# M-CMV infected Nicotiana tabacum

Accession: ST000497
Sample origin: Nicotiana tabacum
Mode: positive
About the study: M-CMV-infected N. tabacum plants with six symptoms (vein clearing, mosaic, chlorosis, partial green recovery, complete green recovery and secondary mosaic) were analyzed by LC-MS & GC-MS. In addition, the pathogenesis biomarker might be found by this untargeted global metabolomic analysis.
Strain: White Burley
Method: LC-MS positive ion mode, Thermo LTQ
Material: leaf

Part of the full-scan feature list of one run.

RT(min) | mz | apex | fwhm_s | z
3.07 | 252.2 | 1.4e4 | 2 | -
3.07 | 307.2 | 1.7e4 | 3 | -
3.08 | 496.4 | 3.6e4 | 2 | -
3.08 | 370.2 | 3.4e4 | 3 | -
3.08 | 497.4 | 3.1e4 | 2 | 1
3.08 | 130.1 | 2.0e4 | 13 | -
3.08 | 495.3 | 1.5e4 | 3 | -
3.08 | 375.3 | 1.3e4 | 2 | -
3.08 | 369.5 | 1.1e4 | 3 | -
3.09 | 258.1 | 1.5e4 | 8 | -
3.10 | 540.0 | 1.1e4 | 3 | -
3.11 | 317.3 | 1.7e4 | 2 | -
3.11 | 445.3 | 1.7e4 | 3 | -
3.11 | 106.9 | 1.6e4 | 11 | -
3.11 | 324.1 | 1.3e4 | 8 | -
3.12 | 115.2 | 3.1e4 | 11 | -
3.12 | 266.1 | 3.0e4 | 2 | -
3.12 | 160.2 | 2.3e4 | 25 | -
3.12 | 339.3 | 1.4e4 | 2 | -
3.13 | 442.1 | 1.6e4 | 4 | -
3.13 | 423.2 | 4.2e4 | 2 | 1
3.13 | 346.3 | 3.7e4 | 3 | -
3.13 | 347.2 | 2.5e4 | 3 | -
3.13 | 418.3 | 2.0e4 | 2 | -
3.13 | 126.0 | 1.2e4 | 32 | -
3.13 | 505.2 | 1.2e4 | 4 | -
3.14 | 534.6 | 4.8e4 | 2 | 1
3.15 | 355.4 | 1.3e4 | 4 | -
3.16 | 395.1 | 1.4e4 | 2 | -
3.16 | 85.1 | 3.2e4 | 34 | -
3.16 | 295.2 | 3.1e4 | 5 | -
3.16 | 340.2 | 3.0e4 | 2 | 1
3.16 | 437.4 | 2.9e4 | 3 | 1
3.16 | 559.4 | 2.8e4 | 4 | 1
3.16 | 176.1 | 2.2e4 | 4 | -
3.16 | 361.2 | 2.1e4 | 2 | -
3.16 | 117.0 | 1.8e4 | 48 | -
3.16 | 345.4 | 1.8e4 | 3 | -
3.16 | 389.7 | 1.4e4 | 2 | -
3.16 | 440.8 | 1.4e4 | 6 | -
